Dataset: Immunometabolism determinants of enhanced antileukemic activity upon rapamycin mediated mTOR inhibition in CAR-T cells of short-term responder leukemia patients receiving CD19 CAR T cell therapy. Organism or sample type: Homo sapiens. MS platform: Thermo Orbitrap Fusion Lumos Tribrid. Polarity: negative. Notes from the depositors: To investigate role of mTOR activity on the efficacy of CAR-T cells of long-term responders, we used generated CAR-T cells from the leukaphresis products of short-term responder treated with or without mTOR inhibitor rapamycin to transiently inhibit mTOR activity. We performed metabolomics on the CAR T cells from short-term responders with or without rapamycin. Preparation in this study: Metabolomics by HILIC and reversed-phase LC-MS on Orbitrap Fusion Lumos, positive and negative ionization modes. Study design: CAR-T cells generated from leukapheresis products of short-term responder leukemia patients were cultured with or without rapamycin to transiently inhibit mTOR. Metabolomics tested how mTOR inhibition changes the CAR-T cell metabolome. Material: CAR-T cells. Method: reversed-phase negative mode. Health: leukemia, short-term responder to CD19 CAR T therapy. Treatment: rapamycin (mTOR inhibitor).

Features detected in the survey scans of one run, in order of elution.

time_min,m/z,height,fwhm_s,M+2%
0.98,530.8659,3.6e5,4,-
0.98,770.8655,3.6e5,3,-
0.98,306.9193,3.5e5,6,-
0.98,320.8907,3.2e5,4,-
0.98,734.8284,3.2e5,3,-
0.98,569.8499,3.2e5,5,-
0.98,637.8381,3.1e5,3,-
0.98,668.8416,3.0e5,3,-
0.98,464.8789,2.9e5,5,-
0.98,532.8663,2.8e5,3,-
0.98,600.8542,2.5e5,3,-
0.98,374.9066,2.5e5,6,-
0.98,802.8157,2.5e5,3,-
0.98,398.8868,2.3e5,3,-
0.98,659.8252,2.1e5,9,-
0.98,727.8118,2.1e5,3,-
0.98,393.8937,1.3e5,3,-
0.99,546.8355,6.1e5,4,-
0.99,779.8231,5.3e5,5,-
0.99,614.8237,5.1e5,4,-
0.99,847.8092,4.3e5,4,-
0.99,578.8696,4.0e5,7,-
0.99,682.8112,3.7e5,5,-
0.99,886.7738,3.6e5,3,-
0.99,442.8946,3.5e5,6,-
0.99,954.7601,3.4e5,4,-
0.99,750.7987,3.2e5,5,-
0.99,752.3495,3.1e5,5,-
0.99,703.8416,3.0e5,3,-
0.99,820.3371,2.9e5,5,-
0.99,794.3294,2.9e5,5,-
0.99,771.8292,2.7e5,5,-
0.99,818.7865,2.6e5,3,-
0.99,915.7962,2.5e5,3,-
0.99,238.9317,2.5e5,3,-
0.99,956.3115,2.2e5,3,-
0.99,669.8481,2.1e5,3,-
0.99,763.8437,1.8e5,3,-
0.99,110.9700,1.4e5,3,-
0.99,426.8338,1.3e5,3,-
0.99,766.7706,1.3e5,3,-
1.00,1200.7843,5.9e5,6,-
1.00,510.8817,3.7e5,6,-
1.00,786.3435,3.7e5,5,-
1.00,719.8589,3.3e5,3,-
1.00,839.8169,3.2e5,4,-
1.00,156.9755,3.2e5,9,-
1.00,854.3301,3.0e5,4,-
1.00,888.3239,2.9e5,4,-
1.00,828.3233,2.8e5,5,-
1.00,862.3167,2.8e5,5,-
1.00,112.9882,2.8e5,3,-
1.00,1115.4598,2.6e5,4,-
1.00,760.3359,2.6e5,4,-
1.00,805.8233,2.6e5,3,-
1.00,896.3107,2.6e5,4,-
1.00,290.9347,2.2e5,9,-
1.00,797.8378,1.9e5,3,-
1.00,964.2985,1.7e5,3,-
1.00,941.7974,1.7e5,3,-
1.00,716.8427,1.7e5,3,-
1.00,591.8377,1.4e5,4,-
1.00,857.8380,1.4e5,3,-
1.01,737.8360,3.7e5,5,-
1.01,1047.4715,3.5e5,4,-
1.01,1268.7715,3.4e5,6,-
1.01,907.8037,2.4e5,5,-
1.01,1133.2987,2.2e5,3,-
1.01,1336.7551,2.0e5,4,-
1.01,729.8508,1.2e5,3,-
1.02,963.3303,5.3e5,5,-
1.02,1242.7651,4.8e5,5,-
1.02,1344.7452,3.7e5,4,-
1.02,1120.7827,3.7e5,5,-
1.02,1024.8085,3.6e5,4,-
1.02,1234.7736,3.6e5,4,-
1.02,1092.7946,2.7e5,3,-
1.02,1035.7929,2.5e5,4,-
1.02,956.8188,2.4e5,3,-
1.02,734.3631,2.2e5,4,-
1.02,1211.4327,2.2e5,3,-
1.02,745.8229,1.8e5,5,-
1.02,1008.1393,1.6e5,3,-
1.03,1208.7714,6.6e5,5,-
1.03,1039.3048,6.5e5,5,-
1.03,1352.7328,6.4e5,4,-
1.03,1073.2987,6.2e5,4,-
1.03,1070.1338,5.0e5,4,-
1.03,997.3236,4.7e5,4,-
1.03,1175.2804,4.6e5,4,-
1.03,623.3937,4.6e5,6,-
1.03,1310.7520,4.5e5,3,-
1.03,1276.7579,4.1e5,4,-
1.03,1194.0946,3.8e5,4,-
1.03,1171.7685,3.6e5,3,-
1.03,1002.1464,3.4e5,4,-
1.03,1065.3121,3.3e5,5,-
1.03,1075.7910,3.2e5,3,-
1.03,1217.2609,3.1e5,4,-
1.03,1126.1084,3.0e5,4,-
1.03,1209.2730,2.8e5,3,-
1.03,1098.4567,2.8e5,3,-
1.03,990.8023,2.6e5,4,-
1.03,1160.7830,2.5e5,3,-
1.03,1099.3051,2.5e5,4,-
1.03,1058.7893,2.4e5,4,-
1.03,1243.2673,2.3e5,3,-
1.03,1302.7610,2.2e5,4,-
1.03,1104.1145,2.1e5,2,-
1.03,1166.4420,1.9e5,3,-
1.03,787.8461,1.9e5,5,-
1.04,1005.3112,7.1e5,5,-
1.04,1250.7504,6.6e5,4,-
1.04,1081.2855,5.3e5,5,-
1.04,1224.7457,5.2e5,4,-
1.04,1115.2792,5.1e5,4,-
1.04,1030.1339,5.0e5,4,-
1.04,1052.7961,4.6e5,4,-
1.04,1171.4335,4.6e5,4,-
1.04,1107.2922,4.5e5,5,-
1.04,1141.2861,4.4e5,5,-
1.04,1098.1220,4.2e5,4,-
1.04,1075.4590,3.9e5,4,-
1.04,1031.3180,3.7e5,4,-
1.04,1108.7702,3.7e5,4,-
1.04,1018.1214,3.7e5,3,-
1.04,1063.4462,3.6e5,4,-
1.04,1386.7238,3.5e5,4,-
1.04,1040.7846,3.5e5,4,-
1.04,1378.7385,3.5e5,3,-
1.04,1143.4471,3.4e5,4,-
1.04,1154.0969,3.2e5,2,-
1.04,984.8076,3.2e5,4,-
1.04,979.4845,3.0e5,4,-
1.04,1126.7765,2.8e5,4,-
1.04,1149.4380,2.5e5,3,-
1.04,1007.8038,2.3e5,4,-
1.04,1319.2426,2.2e5,2,-
1.04,1188.7682,2.1e5,3,-
1.04,1285.2475,2.1e5,4,-
1.05,1190.7521,6.8e5,4,-
1.05,1258.7398,6.1e5,3,-
1.05,1047.2918,5.9e5,6,-
1.05,246.9449,5.8e5,8,-
1.05,631.3805,5.1e5,4,-
1.05,1318.7359,5.1e5,4,-
1.05,1058.1213,4.9e5,3,-
1.05,1035.4592,4.8e5,3,-
1.05,1292.7321,4.6e5,4,-
1.05,1131.4335,4.5e5,3,-
1.05,1149.2725,4.4e5,4,-
1.05,1055.2788,4.3e5,4,-
1.05,1300.7189,4.3e5,4,-
1.05,1123.2663,3.9e5,4,-
1.05,1326.7272,3.6e5,4,-
1.05,1183.2668,3.5e5,5,-
1.05,1103.4464,3.4e5,3,-
1.05,1420.7205,3.4e5,4,-
1.05,1103.7804,3.3e5,3,-
1.05,1225.2473,3.2e5,4,-
1.05,450.9076,3.1e5,7,-
1.05,382.9198,3.1e5,6,-
1.05,990.1343,2.8e5,3,-
1.05,380.9041,2.7e5,7,-
1.05,1394.7124,2.6e5,2,-
1.05,1030.4690,2.5e5,4,-
1.05,1176.7577,2.5e5,3,-
1.06,1156.7583,7.0e5,5,-
1.06,885.3100,6.8e5,4,-
1.06,673.3611,6.3e5,4,-
1.06,919.3036,6.2e5,4,-
1.06,987.2913,6.1e5,5,-
1.06,1130.7515,6.0e5,4,-
1.06,1044.7439,5.9e5,3,-
1.06,1232.7325,5.8e5,5,-
1.06,783.3291,5.7e5,4,-
1.06,953.2976,5.7e5,5,-
1.06,749.3352,5.5e5,5,-
1.06,1021.2848,5.2e5,4,-
1.06,715.3423,4.5e5,4,-
1.06,518.8946,4.3e5,6,-
1.06,1368.7075,4.2e5,3,-
1.06,596.8850,4.2e5,5,-
1.06,1112.7329,3.8e5,3,-
1.06,1157.2605,3.6e5,4,-
1.06,1089.2729,3.3e5,4,-
1.06,1360.7189,3.3e5,4,-
1.06,1199.7468,3.3e5,3,-
1.06,586.8821,3.2e5,6,-
1.06,1266.7260,3.0e5,3,-
1.06,1002.7645,2.7e5,3,-
1.06,1191.2539,2.3e5,3,-
1.06,1046.1087,2.3e5,3,-
1.06,1334.7142,2.3e5,4,-
1.06,448.8921,1.6e5,4,-
1.07,348.8959,7.0e5,4,-
1.07,722.8268,6.1e5,3,-
1.07,568.8322,6.0e5,4,-
1.07,486.8696,4.6e5,4,-
1.07,866.7891,4.5e5,3,-
